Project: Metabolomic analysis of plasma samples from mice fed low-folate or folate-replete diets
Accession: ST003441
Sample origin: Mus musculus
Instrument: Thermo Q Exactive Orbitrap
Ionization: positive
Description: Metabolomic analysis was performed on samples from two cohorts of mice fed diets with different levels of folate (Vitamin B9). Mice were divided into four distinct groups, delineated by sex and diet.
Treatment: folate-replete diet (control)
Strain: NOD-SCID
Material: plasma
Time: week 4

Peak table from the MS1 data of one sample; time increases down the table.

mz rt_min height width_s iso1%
776.622 11.66 3.6e5 15 -
627.533 11.66 2.2e5 51 -
290.145 11.66 1.7e5 7 -
901.724 11.68 3.3e5 10 -
790.619 11.68 2.6e5 64 -
420.318 11.68 2.2e5 503 -
735.773 11.70 3.6e5 17 -
147.113 11.72 2.1e5 7 -
132.102 11.72 1.6e5 14 -
963.772 11.74 2.0e5 8 -
144.066 11.74 1.3e5 11 -
212.105 11.76 1.6e5 10 -
313.175 11.76 1.5e5 8 -
262.139 11.80 5.1e5 24 -
755.605 11.86 2.9e5 7 -
164.930 11.86 1.6e5 19 -
329.005 11.86 1.5e5 11 -
405.199 11.86 1.4e5 8 -
157.170 11.88 5.0e5 57 -
735.643 11.88 1.6e5 8 -
673.229 11.90 4.7e5 82 -
138.055 11.94 3.6e5 89 -
847.193 11.94 3.5e5 11 -
822.159 11.94 2.9e5 15 -
798.414 11.94 2.8e5 7 -
309.165 11.94 2.0e5 29 -
218.150 11.95 1.7e5 8 -
220.925 11.99 1.6e5 30 -
201.984 12.01 3.6e5 13 -
822.278 12.01 3.5e5 17 -
290.087 12.01 2.4e5 76 -
815.631 12.01 1.7e5 18 -
369.351 12.01 1.3e5 14 -
147.113 12.03 7.7e5 18 -
129.102 12.03 3.4e5 14 -
873.511 12.03 2.5e5 13 -
365.206 12.03 1.7e5 29 -
735.572 12.05 1.9e5 42 -
130.086 12.07 7.0e5 21 -
776.593 12.07 3.5e5 14 -
307.083 12.09 7.7e5 10 25
635.140 12.09 4.7e5 12 -
310.087 12.09 3.9e5 11 -
755.578 12.09 3.2e5 17 -
250.051 12.11 3.5e5 38 -
798.754 12.11 3.0e5 10 -
780.550 12.11 2.4e5 18 -
641.148 12.11 2.2e5 8 -
798.810 12.11 1.9e5 13 -
776.677 12.15 2.2e5 6 -
832.583 12.15 1.9e5 17 -
103.955 12.15 1.9e5 86 -
815.634 12.15 1.6e5 21 -
755.740 12.19 3.7e5 8 -
873.578 12.19 1.9e5 15 -
556.137 12.19 1.8e5 8 -
175.144 12.21 4.4e5 10 -
735.804 12.21 3.7e5 9 -
950.375 12.21 1.8e5 8 -
262.888 12.27 3.7e5 13 -
164.920 12.27 3.0e5 13 -
276.195 12.27 2.7e5 117 -
84.284 12.27 2.0e5 85 -
142.939 12.29 5.5e5 14 -
214.099 12.29 3.0e5 64 -
87.399 12.29 2.8e5 98 -
755.629 12.29 2.3e5 21 -
213.094 12.29 1.9e5 54 -
121.966 12.29 1.9e5 95 -
165.113 12.29 1.7e5 83 -
369.351 12.29 1.5e5 16 -
87.511 12.29 1.3e5 21 -
813.682 12.31 6.0e5 53 62
787.665 12.31 3.1e5 42 -
212.106 12.31 2.8e5 56 -
212.104 12.31 2.3e5 54 -
235.913 12.33 3.0e5 118 -
864.573 12.33 1.9e5 15 -
168.138 12.33 1.4e5 45 -
176.961 12.35 4.3e5 11 -
383.217 12.35 3.4e5 500 -
133.028 12.35 3.2e5 6 -
776.624 12.35 2.7e5 12 -
137.983 12.35 2.7e5 11 -
194.085 12.35 2.1e5 70 -
192.167 12.35 2.1e5 112 -
248.021 12.35 2.0e5 5 -
152.047 12.35 1.9e5 59 -
220.916 12.35 1.7e5 6 -
290.072 12.35 1.3e5 6 -
212.013 12.35 1.2e5 12 -
145.986 12.37 1.2e5 6 -
212.086 12.39 2.6e5 62 -
130.050 12.39 1.5e5 44 -
194.118 12.41 1.9e5 107 -
210.061 12.43 6.2e5 9 -
168.069 12.43 1.7e5 20 -
788.670 12.45 1.5e5 33 -
279.159 12.47 2.7e5 133 -
228.196 12.47 2.7e5 111 -
617.178 12.47 2.0e5 93 -
155.107 12.47 1.8e5 87 -
297.056 12.49 4.2e5 14 -
212.084 12.49 3.5e5 41 -
193.034 12.49 2.9e5 7 -
230.990 12.49 2.2e5 7 -
735.278 12.49 2.0e5 12 -
256.030 12.51 5.4e5 13 -
177.102 12.51 3.7e5 33 -
776.536 12.51 2.8e5 16 -
274.040 12.51 2.3e5 11 -
407.030 12.51 2.1e5 7 -
798.753 12.53 4.3e5 6 -
357.249 12.53 1.3e5 9 -
144.066 12.53 1.3e5 61 -
175.144 12.53 1.0e5 8 -
236.998 12.55 5.8e5 13 -
674.230 12.55 1.6e5 46 -
735.641 12.56 2.6e5 9 -
811.663 12.56 2.4e5 66 -
776.732 12.56 1.6e5 9 -
402.226 12.56 1.4e5 8 -
215.094 12.56 1.2e5 19 -
344.184 12.58 3.2e5 14 -
776.565 12.58 1.9e5 12 -
155.079 12.60 2.6e5 18 -
716.942 12.60 1.9e5 11 -
822.278 12.60 1.8e5 13 -
202.180 12.60 1.4e5 56 -
126.103 12.60 1.3e5 43 -
70.065 12.62 3.6e5 15 -
104.071 12.62 2.6e5 103 -
815.630 12.62 1.3e5 11 -
388.189 12.62 1.0e5 7 -
177.061 12.64 1.8e5 14 -
123.964 12.64 1.1e5 9 -
110.071 12.64 1.1e5 28 -
189.135 12.66 9.7e5 17 -
803.407 12.66 1.8e5 14 -
803.288 12.66 1.6e5 17 -
109.101 12.66 1.0e5 40 -
780.549 12.70 1.7e5 44 -
369.351 12.70 1.0e5 71 -
798.842 12.72 2.3e5 7 -
100.076 12.74 1.1e5 305 -
853.495 12.76 2.5e5 16 -
836.608 12.78 1.4e5 31 -
313.175 12.78 1.2e5 301 -
199.180 12.78 8.9e4 5 -
84.044 12.78 8.2e4 82 -
165.088 12.80 2.5e5 43 -
168.069 12.80 1.9e5 25 -
797.298 12.80 9.9e4 7 -
236.073 12.80 8.7e4 33 -
95.060 12.82 4.1e5 117 -
212.086 12.82 2.7e5 30 -
188.139 12.82 1.2e5 16 -
212.177 12.82 9.0e4 6 -
145.986 12.84 1.2e5 33 -
123.964 12.84 1.0e5 24 -
735.750 12.84 1.0e5 12 -
130.086 12.86 9.5e5 19 -
248.170 12.86 2.4e5 92 -
189.113 12.86 1.1e5 38 -
302.182 12.86 1.0e5 13 -
84.081 12.86 9.2e4 12 -
853.556 12.88 1.9e5 27 -
803.348 12.88 1.8e5 18 -
372.216 12.88 1.7e5 13 -
215.094 12.88 8.7e4 26 -
212.014 12.88 7.3e4 22 -
847.011 12.90 2.3e5 6 -
758.660 12.92 1.2e5 10 -
391.960 12.92 9.7e4 32 -
250.051 12.94 3.7e5 47 -
144.102 12.94 1.4e5 16 -
524.371 12.94 7.9e4 24 -
405.199 12.96 1.1e5 25 -
128.071 12.96 8.1e4 68 -
83.060 12.98 2.4e5 188 -
142.948 12.98 1.8e5 46 -
873.541 12.98 1.4e5 10 -
220.925 12.98 1.3e5 42 -
803.291 12.98 1.2e5 15 -
312.177 12.98 7.9e4 15 -
190.050 12.98 7.4e4 39 -
396.915 13.00 8.6e4 27 -
74.060 13.04 7.2e4 63 -
910.327 13.08 1.5e5 10 -
212.087 13.08 1.1e5 18 -
910.126 13.08 9.2e4 15 -
910.193 13.08 7.6e4 23 -
803.231 13.10 9.8e4 16 -
162.076 13.10 7.8e4 53 -
910.396 13.12 9.3e4 21 -
164.067 13.14 1.0e5 46 -
139.018 13.14 7.2e4 33 -
975.206 13.16 9.8e4 24 -
144.927 13.18 9.5e4 33 -
128.953 13.22 4.2e5 40 -
164.930 13.22 1.3e5 41 -
822.129 13.22 8.7e4 10 -
975.278 13.27 9.5e4 17 -
325.160 13.41 9.5e4 15 -
308.091 13.43 2.2e5 13 -
246.181 13.45 2.0e5 16 -
231.069 13.45 9.2e4 11 -
358.200 13.49 2.4e5 28 -
847.104 13.49 7.7e4 5 -
359.164 13.51 2.5e5 25 -
147.107 13.51 2.3e5 11 -
315.187 13.55 2.5e5 22 -
130.090 13.55 2.2e5 18 -
147.118 13.55 2.2e5 16 -
130.081 13.55 2.1e5 23 -
192.080 13.55 9.4e4 28 -
207.051 13.57 9.6e4 31 -
477.270 13.57 8.5e4 13 -
148.110 13.59 2.9e5 21 -
331.165 13.59 1.4e5 19 -
112.076 13.59 1.0e5 22 -
191.103 13.61 1.6e5 19 -
136.100 13.63 1.3e5 22 -
147.121 13.63 1.2e5 12 -
130.093 13.63 1.1e5 17 -
154.124 13.65 1.6e5 22 -
101.107 13.65 1.3e5 23 -
132.090 13.65 1.2e5 23 -
148.119 13.65 1.0e5 18 -
102.091 13.65 9.4e4 34 -
413.164 13.67 9.9e4 21 -
149.060 13.67 7.6e4 5 -
90.094 13.69 1.8e5 19 -
177.109 13.69 1.6e5 27 -
337.169 13.69 1.2e5 24 -
131.083 13.69 1.2e5 22 -
210.109 13.71 1.3e5 30 -
226.086 13.71 1.3e5 32 -
185.069 13.71 1.0e5 25 -
199.091 13.71 9.5e4 27 -
289.053 13.71 8.4e4 10 -
293.218 13.71 8.1e4 22 -
402.164 13.73 7.2e4 29 -
251.135 13.75 7.9e4 28 -
780.550 13.75 7.1e4 17 -
787.664 13.79 9.9e4 19 -
303.214 13.79 8.4e4 16 -
963.807 13.81 1.1e5 10 -
209.075 13.81 1.1e5 21 -
363.046 13.81 7.1e4 33 -
139.018 13.85 7.4e4 16 -
235.080 13.87 7.4e4 25 -
231.069 13.89 1.1e5 21 -
758.831 13.91 1.2e5 10 -
853.620 13.93 4.6e5 12 -
853.495 13.93 3.6e5 24 -
803.527 13.93 1.5e5 27 -
910.394 13.95 3.8e5 10 -
910.128 13.95 3.2e5 17 -
918.328 13.95 1.8e5 16 -
975.637 13.95 1.6e5 6 -
212.085 13.95 7.6e4 29 -
853.431 13.97 4.7e5 12 -
758.662 13.97 1.4e5 17 -
111.055 13.97 7.3e4 31 -
975.349 13.99 4.5e5 13 -
175.110 13.99 4.2e5 17 -
975.279 13.99 3.6e5 22 -
803.289 13.99 3.6e5 10 -
975.492 13.99 3.2e5 16 -
853.368 13.99 3.1e5 13 -
975.206 13.99 2.8e5 16 59
975.423 13.99 2.3e5 25 -
918.261 13.99 2.1e5 6 -
858.430 13.99 1.3e5 16 -
142.948 13.99 7.8e4 27 -
144.927 13.99 7.6e4 19 -
212.106 13.99 7.2e4 19 -
910.195 14.01 4.8e5 11 -
853.681 14.01 3.6e5 7 -
175.057 14.01 3.1e5 16 -
931.300 14.01 1.9e5 17 -
909.995 14.01 1.8e5 10 -
983.850 14.01 1.3e5 20 -
915.528 14.01 1.3e5 18 98
860.992 14.01 1.2e5 8 -
175.106 14.01 1.2e5 7 -
910.528 14.03 3.1e5 18 -
975.065 14.03 2.8e5 23 108
803.584 14.03 2.8e5 11 -
910.663 14.03 2.2e5 14 -
758.884 14.03 2.1e5 8 -
974.993 14.03 1.6e5 28 -
803.702 14.03 1.4e5 14 -
851.177 14.03 1.3e5 7 -
858.368 14.03 1.2e5 11 -
872.625 14.03 1.0e5 8 -
795.093 14.03 9.2e4 7 -
219.174 14.03 8.2e4 6 -
214.099 14.03 7.0e4 28 -
175.179 14.05 3.4e5 8 -
860.805 14.05 1.2e5 5 -
975.137 14.07 4.9e5 11 -
910.327 14.07 3.4e5 18 -
175.108 14.07 2.8e5 12 -
803.467 14.07 2.2e5 14 -
751.445 14.07 1.4e5 8 -
794.926 14.07 1.1e5 7 119
415.176 14.07 9.9e4 11 -
813.617 14.07 9.7e4 22 -
152.047 14.07 7.7e4 34 -
241.065 14.07 7.5e4 17 -
219.083 14.09 9.6e5 20 -
386.206 14.09 6.0e5 18 20
853.306 14.09 2.8e5 22 -
803.172 14.09 2.6e5 22 -
157.108 14.09 2.6e5 16 -
853.745 14.09 2.2e5 22 -
213.075 14.09 2.0e5 18 -
915.725 14.09 1.3e5 20 -
918.198 14.09 1.3e5 12 -
253.096 14.09 1.2e5 22 -
73.065 14.11 7.0e5 5 -
910.261 14.11 5.0e5 8 -
207.109 14.11 2.7e5 22 -
910.462 14.11 2.5e5 24 -
381.220 14.11 2.1e5 12 -
238.115 14.11 2.0e5 18 -
235.057 14.11 1.6e5 19 -
371.212 14.13 6.2e5 13 -
70.065 14.13 3.7e5 20 -
853.557 14.13 3.5e5 6 -
349.230 14.13 2.9e5 12 -
803.407 14.13 2.7e5 27 -
915.593 14.13 1.6e5 17 -
803.110 14.13 1.5e5 11 -
237.081 14.13 1.0e5 16 -
408.188 14.13 1.0e5 18 -
396.214 14.13 8.8e4 10 -
116.071 14.15 5.9e5 24 -
175.059 14.15 2.9e5 13 -
179.090 14.15 2.8e5 22 -
803.231 14.15 2.3e5 20 -
393.194 14.15 2.2e5 14 -
184.130 14.15 1.8e5 20 -
910.596 14.15 1.7e5 29 -
853.809 14.15 1.5e5 22 -
175.132 14.15 1.1e5 24 -
853.993 14.15 7.5e4 11 -
359.238 14.15 7.5e4 11 -
184.124 14.17 7.1e5 19 -
219.109 14.17 1.5e5 19 -
931.094 14.17 1.5e5 13 -
803.348 14.19 3.5e5 10 -
175.181 14.19 2.9e5 17 -
138.105 14.19 2.0e5 18 -
910.060 14.19 1.9e5 6 -
259.075 14.19 1.2e5 20 -
159.096 14.19 9.8e4 21 -
167.104 14.21 1.6e5 20 -
229.091 14.21 1.2e5 19 -
180.074 14.21 1.2e5 18 -
122.084 14.23 8.1e4 7 -
844.849 14.25 1.2e5 13 -
975.207 14.27 1.2e5 15 -
930.892 14.29 7.5e4 15 -
845.047 14.33 1.2e5 9 -
853.682 14.42 1.1e5 13 -
975.138 14.44 1.1e5 15 -
803.466 14.44 9.8e4 15 -
845.248 14.44 8.8e4 18 -
877.458 14.44 8.2e4 13 -
977.268 14.48 1.1e5 9 -
889.821 14.48 7.4e4 16 -
877.863 14.48 7.4e4 13 -
975.487 14.50 9.5e4 7 -
849.339 14.52 9.7e4 17 93
659.377 14.54 9.7e4 20 -
769.103 14.56 1.0e5 23 -
975.565 14.56 7.6e4 15 -
659.233 14.58 7.8e4 11 -
769.270 14.58 7.2e4 18 -
189.135 14.60 4.3e5 20 -
714.904 14.62 9.7e4 16 -
715.072 14.62 7.3e4 10 -
803.847 14.64 1.1e5 10 -
724.242 14.64 7.7e4 11 -
803.288 14.66 9.2e4 13 -
813.617 14.66 7.1e4 15 -
845.450 14.68 7.5e4 9 -
910.462 14.70 1.2e5 6 -
168.069 14.70 7.1e4 24 -
803.647 14.72 1.1e5 21 -
616.175 14.78 4.9e5 66 41
142.948 14.78 1.1e5 205 -
220.925 14.95 8.3e4 195 -
910.260 15.01 9.1e4 6 -
910.128 15.01 7.7e4 11 -
673.229 15.05 5.3e5 135 -
138.055 15.05 3.2e5 148 -
